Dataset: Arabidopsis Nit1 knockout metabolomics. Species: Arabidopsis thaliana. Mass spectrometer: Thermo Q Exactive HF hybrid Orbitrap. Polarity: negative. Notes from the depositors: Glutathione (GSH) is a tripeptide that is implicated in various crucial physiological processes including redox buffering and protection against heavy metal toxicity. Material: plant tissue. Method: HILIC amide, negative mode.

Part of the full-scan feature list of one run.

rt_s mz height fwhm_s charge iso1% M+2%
412 800.6524 6.5e5 4 1 27 64
412 552.7637 4.4e5 4 - - -
412 468.8015 3.6e5 4 - - -
412 636.7255 3.1e5 4 - - -
412 884.6143 2.7e5 4 1 33 67
414 562.0501 4.4e5 2 1 17 24
414 130.0862 3.8e5 2 - - -
414 478.0886 1.0e6 2 1 16 10
415 91.0025 1.9e6 40 1 3 -
415 130.0864 3.0e5 3 1 6 -
415 61.9870 1.2e6 2 - - -
415 160.0607 2.5e5 3 1 7 -
415 129.0182 2.4e5 2 - - -
416 505.1360 3.0e5 3 1 26 5
417 61.9870 1.7e6 1 - - -
417 204.0298 4.2e5 2 1 10 -
418 220.0469 1.4e6 2 1 8 9
419 61.9870 1.9e6 2 - - -
419 89.0232 3.1e5 4 - - -
422 61.9870 2.8e6 3 - - -
423 266.0884 1.7e6 6 1 11 2
423 219.0144 1.4e6 13 - - -
423 119.0339 1.2e6 6 1 4 -
423 145.9488 9.5e5 8 1 1 -
423 220.0824 8.9e5 6 1 8 1
423 129.0182 7.2e5 8 - - -
423 130.0862 4.8e5 1 1 13 -
423 101.0232 4.6e5 8 - - -
423 111.0076 3.1e5 7 - - -
423 277.1196 2.8e5 3 1 17 -
423 61.9870 2.6e6 2 - - -
424 130.0863 9.9e5 2 1 6 -
424 351.1778 3.4e5 3 1 19 -
424 130.9566 3.0e5 8 - - -
424 129.9747 2.4e5 3 - - -
424 71.0125 2.3e5 6 - - -
425 61.9870 3.1e6 2 - - -
425 166.0363 2.5e5 3 - - -
427 129.0183 9.2e5 3 - - -
427 99.0076 9.1e5 8 - - -
427 129.9747 5.0e5 2 - - -
427 145.9488 9.9e5 2 - - -
427 111.0076 4.3e5 11 - - -
428 330.1198 4.9e5 3 1 13 4
428 189.0399 5.9e5 3 1 8 -
428 341.1092 3.4e5 3 1 12 -
428 71.0125 3.1e5 4 - - -
429 358.0996 2.1e5 5 - - -
430 138.0186 1.2e6 2 1 6 -
430 324.0729 3.2e5 5 - - -
430 238.9712 2.8e5 2 1 6 7
430 222.9971 2.8e5 3 - - -
430 208.0611 2.3e5 4 - - -
430 94.0286 2.2e5 3 - - -
430 340.1265 2.2e5 3 1 15 -
431 321.0652 2.3e6 3 1 13 4
431 162.9391 1.4e6 15 - - -
431 129.9747 6.3e5 4 - - -
431 269.0881 4.8e5 3 1 10 -
431 307.0674 2.8e5 8 - - -
432 133.0496 2.7e6 14 - - -
432 129.0183 8.7e5 5 - - -
432 218.0304 3.7e5 17 - - -
432 329.0881 2.6e5 3 1 17 -
434 129.0183 7.7e5 4 - - -
434 464.0728 7.6e5 2 1 16 13
434 325.0779 3.4e5 9 - - -
434 89.0232 8.5e5 2 - - -
434 145.9488 4.5e5 2 - - -
434 71.0125 4.0e5 7 - - -
434 75.0075 3.1e5 16 - - -
435 129.9747 7.4e5 4 - - -
435 119.0339 3.0e5 4 - - -
435 113.0233 2.9e5 5 - - -
435 128.9585 1.4e6 2 - - -
436 89.0232 1.2e6 5 - - -
436 101.0232 4.8e5 4 - - -
437 111.0076 3.4e5 1 - - -
437 63.9611 2.1e5 3 - - -
437 155.0090 1.6e6 3 1 5 -
437 259.0495 1.3e6 3 1 7 4
437 111.0189 9.6e5 3 1 5 -
437 253.0025 4.7e5 3 - - -
437 271.0133 4.2e5 3 1 9 -
437 87.0075 2.3e5 2 - - -
438 133.0496 2.4e6 2 - - -
438 209.0088 1.2e6 3 1 10 -
438 71.0125 6.6e5 2 - - -
438 160.0607 1.8e6 2 1 6 -
438 128.9585 1.3e6 6 - - -
438 148.0428 9.3e5 2 - - -
438 129.0183 8.1e5 2 - - -
438 328.1075 5.4e5 3 1 15 -
438 111.0076 3.6e5 12 - - -
438 340.1251 2.7e5 2 1 14 -
438 239.0197 2.4e5 2 - - -
438 112.9854 2.1e6 2 - - -
438 112.9871 3.2e5 2 - - -
440 299.0847 5.2e5 2 - - -
440 85.0283 2.7e5 10 - - -
440 236.0888 2.6e5 2 - - -
441 71.0125 1.0e6 3 - - -
441 129.0183 8.8e5 3 - - -
441 385.1145 6.6e5 2 1 22 -
442 158.0450 3.8e5 23 - - -
442 119.9459 3.3e5 13 - - -
443 133.0496 3.2e6 12 1 6 -
443 112.9853 2.6e6 2 - - -
443 113.0233 1.3e6 11 1 6 -
443 283.0785 1.1e6 26 1 10 -
443 208.9855 7.6e5 22 - - -
443 313.1144 7.1e5 13 - - -
443 87.0075 3.7e5 7 - - -
443 112.9870 3.5e5 2 - - -
443 157.0610 3.3e5 3 - - -
443 255.0723 2.7e5 14 1 11 -
443 256.0595 2.7e5 26 - - -
443 210.9826 2.4e5 22 - - -
443 269.0881 2.4e5 10 1 6 -
443 109.0396 2.4e5 2 - - -
443 102.9556 2.1e5 16 - - -
443 315.0725 9.6e5 3 1 13 -
443 100.9324 7.4e5 2 - - -
443 131.0339 3.3e5 7 1 5 -
443 61.9779 2.2e5 4 - - -
444 128.9585 1.1e6 3 - - -
444 129.0183 9.1e5 4 - - -
444 143.0340 7.6e5 10 - - -
444 85.0283 3.7e5 6 1 5 -
444 233.0303 3.4e5 3 - - -
444 149.0446 3.0e5 11 - - -
444 71.0125 1.3e6 7 - - -
444 225.0614 1.3e6 11 1 8 -
444 161.0447 1.1e6 11 1 7 -
444 101.0232 7.9e5 7 - - -
446 100.9324 6.6e5 3 - - -
448 315.0725 1.3e6 3 1 15 -
448 128.9585 8.6e5 6 - - -
448 101.0232 6.4e5 4 1 5 -
448 129.9747 1.2e6 12 - - -
449 129.9749 9.3e5 3 - - -
449 193.0535 5.1e5 10 1 10 -
449 358.0996 3.2e5 3 - - -
449 330.1044 2.8e5 4 1 15 -
449 119.9459 2.5e5 2 - - -
450 299.0775 7.4e5 4 1 15 -
451 100.9324 7.2e5 4 - - -
451 518.0448 6.6e5 3 1 16 12
451 175.0604 5.6e5 3 1 9 -
451 231.9315 5.2e5 3 - - -
451 223.0245 4.1e5 3 1 11 -
451 362.0734 3.6e5 2 1 14 -
451 207.0295 3.2e5 11 1 10 26
451 187.8604 2.9e5 2 - - -
451 197.0087 2.8e5 3 1 10 -
451 214.8797 2.3e5 2 - - -
452 236.0047 2.4e6 23 - - -
452 111.0076 3.7e5 5 - - -
452 535.0363 3.3e5 2 1 20 -
452 534.0189 3.3e5 3 - - -
452 272.0626 1.8e6 3 1 8 2
452 363.1162 4.3e5 2 - - -
452 245.0434 3.2e5 3 1 5 30
452 359.0988 3.1e5 2 - - -
453 133.0496 1.3e6 3 - - -
453 100.9324 6.9e5 7 - - -
454 260.0025 4.5e5 2 - - -
454 105.0182 3.3e5 3 - - -
454 351.0573 2.7e5 3 - - -
454 129.0183 2.1e6 6 - - -
454 238.0356 1.9e6 2 1 10 -
454 175.0147 8.7e5 3 - - -
454 149.0445 8.2e5 1 - - -
454 320.0625 3.1e5 2 - - -
454 172.0245 2.5e5 3 - - -
454 302.0520 2.5e5 3 - - -
455 101.0232 1.4e6 2 - - -
456 91.0025 1.9e6 6 - - -
456 133.0656 9.9e5 3 - - -
456 384.0796 3.0e5 2 - - -
456 452.9234 2.2e5 2 - - -
456 161.0447 3.2e6 2 1 7 -
456 99.0076 2.6e6 4 1 5 -
456 209.0663 2.6e6 2 1 7 -
456 181.0711 2.3e6 2 - - -
456 343.1248 2.3e6 2 1 11 -
456 143.0340 2.0e6 2 - - -
456 219.0143 1.8e6 3 - - -
456 297.1193 1.4e6 2 1 15 -
456 243.0122 1.3e6 4 - - -
456 174.0163 1.2e6 4 - - -
456 131.0339 1.2e6 2 - - -
456 248.9605 1.0e6 3 - - -
456 180.9723 9.2e5 2 - - -
456 203.0192 7.8e5 4 - - -
456 207.0505 6.9e5 3 - - -
456 196.0222 5.4e5 3 - - -
456 316.9481 5.0e5 4 - - -
456 572.0166 4.7e5 4 1 28 -
456 190.0353 4.4e5 3 - - -
456 250.9785 4.2e5 4 - - -
456 296.1352 4.1e5 2 - - -
456 227.0770 3.8e5 2 - - -
456 490.0134 3.5e5 4 - - -
456 83.0126 3.4e5 3 - - -
456 384.9357 3.2e5 3 - - -
456 95.0126 3.1e5 2 - - -
456 340.9482 3.0e5 4 - - -
456 332.9818 2.8e5 4 - - -
456 102.0184 2.5e5 3 - - -
456 214.0329 2.4e5 2 - - -
456 156.0519 2.4e5 2 - - -
456 255.0723 2.4e5 2 - - -
456 177.0398 2.3e5 2 - - -
456 73.0282 2.3e5 3 - - -
457 422.0260 3.4e6 7 1 15 13
457 182.9904 2.7e6 6 1 5 -
457 105.0181 2.0e6 2 - - -
457 308.0990 1.4e6 2 1 11 -
457 146.0448 8.4e5 5 - - -
457 309.1127 8.4e5 4 - - -
457 116.0706 5.1e5 7 - - -
457 272.9608 4.5e5 4 - - -
457 326.1094 4.3e5 2 - - -
457 237.0250 4.0e5 4 - - -
457 109.0102 3.5e5 6 - - -
457 238.0697 2.9e5 2 - - -
457 391.1225 2.9e5 3 - - -
457 313.1306 2.6e5 2 - - -
457 338.1096 2.6e5 2 - - -
457 160.0607 2.4e5 6 - - -
457 223.0282 4.7e5 5 - - -
457 320.0625 2.9e5 2 - - -
457 174.9811 1.9e6 3 1 7 -
457 357.0831 1.4e6 3 - - -
457 289.0203 8.2e5 3 - - -
457 175.0102 5.4e5 4 - - -
458 85.0282 2.2e6 2 - - -
458 133.0657 1.4e6 4 - - -
458 189.0762 8.2e5 3 - - -
458 216.0511 7.9e5 3 - - -
458 209.0445 6.1e5 4 - - -
458 244.0463 5.4e5 3 - - -
459 111.0076 2.1e6 4 - - -
459 325.0568 1.7e6 4 1 15 -
459 188.0558 1.5e6 4 - - -
459 142.0499 1.1e6 3 - - -
459 130.0863 2.7e5 4 - - -
459 323.0414 2.7e5 2 - - -
459 87.0075 2.9e6 4 - - -
459 172.0245 2.1e6 4 1 7 -
459 295.0673 1.6e6 4 1 14 -
459 414.0683 9.8e5 3 1 20 -
459 158.0815 7.3e5 3 - - -
459 392.1202 7.1e5 3 1 23 -
459 252.9964 6.4e5 4 - - -
459 499.1674 6.4e5 4 - - -
459 167.0201 6.2e5 4 - - -
459 361.0674 6.2e5 5 2 42 -
459 123.0270 5.2e5 3 - - -
459 501.0895 5.2e5 3 1 19 -
459 383.0987 4.9e5 3 - - -
459 142.9977 4.9e5 5 - - -
459 174.0404 4.3e5 4 - - -
459 723.1424 4.2e5 3 - - -
459 216.0875 3.8e5 3 - - -
459 160.0244 3.8e5 3 - - -
459 321.0466 3.8e5 3 - - -
459 177.8868 3.0e5 3 - - -
459 373.0782 2.5e5 3 - - -
459 574.0348 2.5e5 2 - - -
459 144.0656 2.5e5 4 - - -
460 147.0290 2.8e6 3 - - -
460 355.0886 1.1e6 2 - - -
460 325.0778 8.0e5 3 1 11 -
460 367.0521 6.4e5 2 - - -
460 313.0181 5.1e5 4 - - -
460 339.0936 3.3e5 3 - - -
460 193.0348 3.1e5 6 - - -
460 117.0182 3.0e5 2 - - -
460 175.6622 2.9e5 2 - - -
460 114.0549 2.8e5 6 - - -
460 174.3884 2.8e5 2 - - -
460 367.0884 2.7e5 2 - - -
460 219.0507 2.5e5 4 - - -
460 249.0617 2.4e5 4 - - -
460 193.0711 2.3e5 4 - - -
460 91.0025 2.1e6 5 - - -
460 191.0556 1.6e6 8 - - -
460 199.9807 3.4e5 3 - - -
460 260.0026 3.2e5 3 - - -
460 361.0543 2.9e5 2 - - -
460 167.0166 2.5e5 3 - - -
460 242.0517 1.0e6 3 - - -
460 97.0106 1.0e6 2 - - -
460 185.0214 9.0e5 3 - - -
460 360.1151 6.8e5 3 - - -
460 244.0287 3.4e5 1 - - -
460 217.9915 2.5e5 2 - - -
461 254.0155 3.3e6 4 1 6 -
461 236.0048 6.6e5 4 - - -
461 132.8668 3.5e5 3 - - -
461 132.9953 3.0e5 1 - - -
461 189.9963 2.7e5 4 - - -
462 146.9650 2.7e6 4 - - -
462 97.0107 2.7e6 2 1 3 -
462 209.0663 2.4e6 3 1 8 -
462 302.0732 2.0e6 3 1 9 3
462 101.0233 1.2e6 3 - - -
462 315.0937 1.1e6 2 1 8 -
462 174.0224 9.4e5 2 - - -
462 299.0986 8.8e5 2 1 11 -
462 316.0886 7.9e5 2 - - -
462 114.0009 7.1e5 2 - - -
462 218.0491 5.4e5 2 - - -
462 359.1198 4.6e5 2 - - -
462 253.0930 3.0e5 2 - - -
462 275.0543 2.7e5 2 - - -
462 255.0723 2.3e5 3 - - -
462 96.0097 2.2e5 2 - - -
462 129.9903 2.4e6 2 1 8 8
462 226.9962 5.0e5 3 - - -
462 191.0355 2.9e5 2 - - -
462 149.0247 2.6e5 2 - - -
462 248.0600 2.4e5 3 - - -
463 139.0214 3.1e5 3 - - -
463 202.0176 2.3e6 2 1 5 -
463 218.0304 3.0e5 3 - - -
463 273.0443 2.6e5 2 - - -
463 382.1009 2.3e5 3 - - -
464 132.0657 3.7e5 4 - - -
464 500.1417 2.5e5 2 1 31 -
465 146.9650 1.4e6 7 - - -
465 309.1195 7.2e5 5 - - -
465 215.0195 5.8e5 3 - - -
465 277.0204 3.2e5 3 - - -
465 112.9869 3.1e5 3 - - -
465 259.0098 2.9e5 3 - - -
465 309.0467 2.7e5 4 - - -
465 295.0312 2.4e5 3 - - -
465 147.0290 1.5e6 11 - - -
465 105.0182 1.2e6 5 - - -
465 145.0133 6.8e5 5 1 7 -
465 154.9978 6.4e5 3 - - -
465 103.0025 5.8e5 4 - - -
465 260.0237 4.4e5 2 - - -
465 175.0354 3.7e5 2 - - -
465 132.0292 2.7e5 2 - - -
466 130.0499 3.6e5 3 - - -
467 159.0403 3.3e5 2 - - -
467 130.0500 1.7e6 2 1 7 -
467 88.0392 3.1e5 3 - - -
467 133.0225 2.5e5 8 - - -
469 91.0025 2.1e6 13 1 3 -
469 119.0339 8.0e5 4 1 5 -
469 105.0182 5.4e5 8 - - -
469 225.0168 2.6e5 2 - - -
469 261.0731 2.1e5 2 - - -
470 161.0447 9.8e5 7 - - -
470 71.0125 7.3e5 3 - - -
470 205.0350 5.0e5 6 1 9 -
470 314.0886 4.8e5 3 - - -
470 162.0222 4.3e5 2 - - -
470 101.0232 3.7e5 3 - - -
470 270.0986 3.6e5 2 - - -
470 435.1348 8.8e5 2 1 23 -
470 132.9843 8.4e5 6 - - -
470 133.0396 6.7e5 3 - - -
471 225.0039 1.8e6 12 1 11 -
471 119.0339 7.4e5 5 - - -
471 174.0401 3.0e5 3 - - -
471 530.0993 2.9e5 3 2 60 -
472 191.0556 1.2e6 6 1 8 -
472 269.0704 2.3e5 7 - - -
472 331.9480 2.2e5 14 - - -
472 173.0085 1.0e6 3 1 7 -
473 353.0995 2.9e5 3 1 24 -
473 594.1687 2.7e5 3 1 29 -
473 506.1520 2.4e5 3 1 26 -
473 523.1422 2.3e5 3 1 25 -
474 337.0780 4.0e5 3 1 15 -
475 217.9916 3.0e6 19 - - -
475 289.0180 1.2e6 14 1 10 4
477 88.0393 2.2e5 3 - - -
477 340.0524 3.4e6 3 1 9 3
477 91.0580 8.2e5 2 - - -
477 411.0787 4.2e5 2 - - -
478 71.0125 1.9e6 2 1 4 -
478 131.1581 2.5e5 4 - - -
478 252.0548 2.4e5 3 - - -
478 91.0025 2.0e6 3 - - -
478 130.0500 1.7e6 2 1 7 -
478 101.0233 4.2e5 11 - - -
479 146.9650 3.2e6 4 - - -
479 287.0523 3.1e6 2 1 13 -
479 89.0232 2.9e6 4 1 2 -
479 179.0554 2.5e6 4 1 7 -
479 163.0604 2.3e6 3 1 9 -
479 72.9918 1.3e6 4 - - -
479 207.0507 1.3e6 3 - - -
